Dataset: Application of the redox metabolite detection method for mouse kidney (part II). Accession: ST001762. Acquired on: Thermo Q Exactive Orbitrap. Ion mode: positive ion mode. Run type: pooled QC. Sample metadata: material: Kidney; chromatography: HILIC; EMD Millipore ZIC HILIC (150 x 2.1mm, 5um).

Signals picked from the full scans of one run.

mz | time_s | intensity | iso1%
182.190 | 432 | 2.3e5 | -
205.101 | 432 | 1.4e5 | -
384.187 | 432 | 1.3e5 | -
209.153 | 432 | 1.2e5 | -
221.113 | 432 | 1.2e5 | -
349.074 | 432 | 9.5e4 | -
260.124 | 432 | 9.4e4 | -
158.100 | 432 | 8.8e4 | -
260.160 | 432 | 8.6e4 | -
358.197 | 432 | 7.5e4 | -
270.144 | 432 | 7.3e4 | -
494.090 | 433 | 9.6e5 | 20
217.154 | 433 | 4.9e5 | -
492.996 | 433 | 3.1e5 | -
147.076 | 433 | 2.2e5 | -
280.121 | 433 | 1.5e5 | -
256.048 | 433 | 1.3e5 | -
180.110 | 433 | 8.9e4 | -
320.116 | 433 | 8.2e4 | -
186.160 | 433 | 8.2e4 | -
919.038 | 433 | 7.9e4 | -
361.366 | 433 | 7.6e4 | -
178.131 | 433 | 7.6e4 | -
588.447 | 433 | 6.6e4 | -
227.114 | 435 | 4.4e5 | -
87.351 | 435 | 2.0e5 | -
147.047 | 435 | 1.6e5 | -
307.059 | 435 | 1.5e5 | -
87.349 | 435 | 1.4e5 | -
86.060 | 435 | 1.3e5 | -
325.124 | 435 | 1.1e5 | -
431.021 | 435 | 9.9e4 | -
299.160 | 435 | 9.6e4 | -
398.166 | 435 | 8.3e4 | -
317.170 | 435 | 8.1e4 | -
135.080 | 435 | 7.8e4 | -
252.053 | 435 | 7.2e4 | -
439.101 | 436 | 7.6e5 | -
808.147 | 436 | 6.3e5 | 38
263.076 | 436 | 6.1e5 | 12
187.108 | 436 | 3.1e5 | -
308.134 | 436 | 2.1e5 | -
113.107 | 436 | 1.5e5 | -
266.113 | 436 | 1.3e5 | -
164.074 | 436 | 1.3e5 | -
262.103 | 436 | 1.3e5 | -
376.153 | 436 | 1.0e5 | -
207.043 | 436 | 8.0e4 | -
352.117 | 436 | 7.6e4 | -
487.991 | 436 | 7.6e4 | -
329.041 | 436 | 7.1e4 | -
348.070 | 437 | 8.4e5 | -
234.043 | 437 | 4.9e5 | -
310.176 | 437 | 2.3e5 | -
830.128 | 437 | 1.5e5 | 45
314.161 | 437 | 1.2e5 | -
379.153 | 437 | 1.2e5 | -
245.065 | 437 | 1.1e5 | -
192.086 | 437 | 8.3e4 | -
399.162 | 437 | 8.3e4 | -
457.112 | 439 | 5.6e5 | 18
257.124 | 439 | 3.4e5 | -
564.095 | 439 | 3.0e5 | -
258.110 | 439 | 2.5e5 | -
246.001 | 439 | 1.9e5 | -
443.071 | 439 | 1.6e5 | -
303.082 | 439 | 1.2e5 | -
219.097 | 439 | 1.1e5 | -
432.120 | 439 | 1.1e5 | -
378.139 | 439 | 9.2e4 | -
824.149 | 439 | 8.6e4 | -
388.154 | 439 | 8.3e4 | -
384.151 | 439 | 8.3e4 | -
389.203 | 439 | 7.5e4 | -
323.108 | 439 | 6.7e4 | -
225.071 | 440 | 1.0e6 | -
190.034 | 440 | 4.9e5 | -
337.160 | 440 | 2.1e5 | -
176.128 | 440 | 1.8e5 | -
907.116 | 440 | 1.4e5 | -
440.105 | 440 | 1.4e5 | -
175.126 | 440 | 1.4e5 | -
630.106 | 440 | 9.2e4 | -
389.119 | 440 | 8.0e4 | -
156.102 | 440 | 8.0e4 | -
273.144 | 440 | 6.8e4 | -
253.103 | 442 | 5.9e5 | 11
240.109 | 442 | 5.5e5 | -
230.027 | 442 | 4.9e5 | -
116.066 | 442 | 4.3e5 | -
194.084 | 442 | 3.2e5 | -
242.124 | 442 | 2.4e5 | -
308.091 | 442 | 2.0e5 | -
431.250 | 442 | 8.9e4 | -
294.227 | 442 | 7.9e4 | -
305.153 | 442 | 7.2e4 | -
218.138 | 442 | 6.9e4 | -
144.138 | 442 | 6.7e4 | -
116.065 | 443 | 1.6e5 | -
146.117 | 443 | 1.3e5 | -
145.099 | 443 | 1.0e5 | -
419.069 | 443 | 1.0e5 | -
416.146 | 445 | 4.9e5 | 19
588.110 | 445 | 4.0e5 | 17
390.223 | 445 | 1.1e5 | -
73.065 | 445 | 7.1e4 | -
416.373 | 445 | 6.8e4 | -
206.045 | 446 | 7.1e5 | 15
304.150 | 446 | 5.8e5 | -
90.091 | 446 | 4.5e5 | -
90.055 | 446 | 3.1e5 | -
121.081 | 446 | 3.0e5 | -
225.087 | 446 | 2.8e5 | -
75.076 | 446 | 2.1e5 | -
206.102 | 446 | 2.0e5 | -
276.126 | 446 | 1.8e5 | -
354.202 | 446 | 1.2e5 | -
241.129 | 446 | 1.1e5 | -
305.170 | 446 | 8.7e4 | -
169.133 | 446 | 8.0e4 | -
245.113 | 446 | 7.1e4 | -
248.007 | 446 | 7.0e4 | -
166.097 | 446 | 6.8e4 | -
217.082 | 446 | 6.7e4 | -
342.106 | 446 | 6.6e4 | -
171.113 | 448 | 8.2e5 | -
578.064 | 448 | 4.1e5 | 27
400.146 | 448 | 2.7e5 | -
178.119 | 448 | 2.4e5 | -
247.092 | 448 | 2.0e5 | -
327.158 | 448 | 1.8e5 | -
326.132 | 448 | 1.7e5 | -
307.113 | 448 | 1.3e5 | -
144.029 | 448 | 1.2e5 | -
731.240 | 448 | 1.2e5 | -
341.182 | 448 | 1.2e5 | -
159.065 | 448 | 9.7e4 | -
215.139 | 448 | 9.0e4 | -
226.045 | 448 | 8.9e4 | -
286.149 | 448 | 8.3e4 | -
155.043 | 449 | 4.2e5 | -
116.067 | 449 | 3.7e5 | -
291.105 | 449 | 3.5e5 | -
203.139 | 449 | 1.8e5 | -
273.108 | 449 | 1.7e5 | -
273.217 | 449 | 1.6e5 | -
277.175 | 449 | 1.4e5 | -
600.045 | 449 | 1.3e5 | -
491.090 | 449 | 1.3e5 | -
458.104 | 449 | 1.3e5 | -
241.117 | 449 | 1.3e5 | -
370.153 | 449 | 1.1e5 | -
328.198 | 449 | 1.1e5 | -
601.139 | 449 | 8.0e4 | -
170.086 | 451 | 1.4e5 | -
183.078 | 451 | 1.3e5 | -
215.158 | 451 | 7.2e4 | -
161.096 | 452 | 5.9e5 | -
147.044 | 452 | 3.2e5 | -
119.049 | 452 | 2.8e5 | -
323.039 | 452 | 2.0e5 | -
227.079 | 452 | 1.1e5 | -
310.114 | 452 | 7.4e4 | -
285.083 | 454 | 7.6e5 | 15
236.014 | 454 | 6.8e5 | -
241.154 | 454 | 6.7e5 | 16
123.044 | 454 | 6.2e5 | -
153.041 | 454 | 5.2e5 | -
307.065 | 454 | 4.8e5 | -
330.141 | 454 | 3.8e5 | -
175.058 | 454 | 3.5e5 | -
174.085 | 454 | 3.1e5 | -
211.105 | 454 | 3.0e5 | -
210.089 | 454 | 2.3e5 | -
402.169 | 454 | 2.3e5 | 36
156.029 | 454 | 2.2e5 | -
137.079 | 454 | 1.7e5 | -
191.105 | 454 | 1.4e5 | -
152.071 | 454 | 1.2e5 | -
466.157 | 454 | 1.0e5 | -
126.091 | 454 | 9.5e4 | -
345.176 | 454 | 8.6e4 | -
304.300 | 454 | 7.9e4 | -
164.055 | 454 | 7.2e4 | -
121.065 | 454 | 6.9e4 | -
302.160 | 455 | 3.4e5 | -
293.135 | 455 | 2.5e5 | -
145.099 | 455 | 1.8e5 | -
129.138 | 455 | 7.0e4 | -
334.186 | 457 | 5.2e5 | 16
213.123 | 457 | 2.5e5 | -
379.121 | 457 | 7.4e4 | -
258.133 | 457 | 7.4e4 | -
269.149 | 458 | 9.6e5 | 15
214.118 | 458 | 6.0e5 | -
218.113 | 458 | 4.6e5 | -
240.096 | 458 | 1.6e5 | -
424.151 | 458 | 8.7e4 | -
171.076 | 458 | 7.8e4 | -
260.160 | 460 | 4.0e5 | -
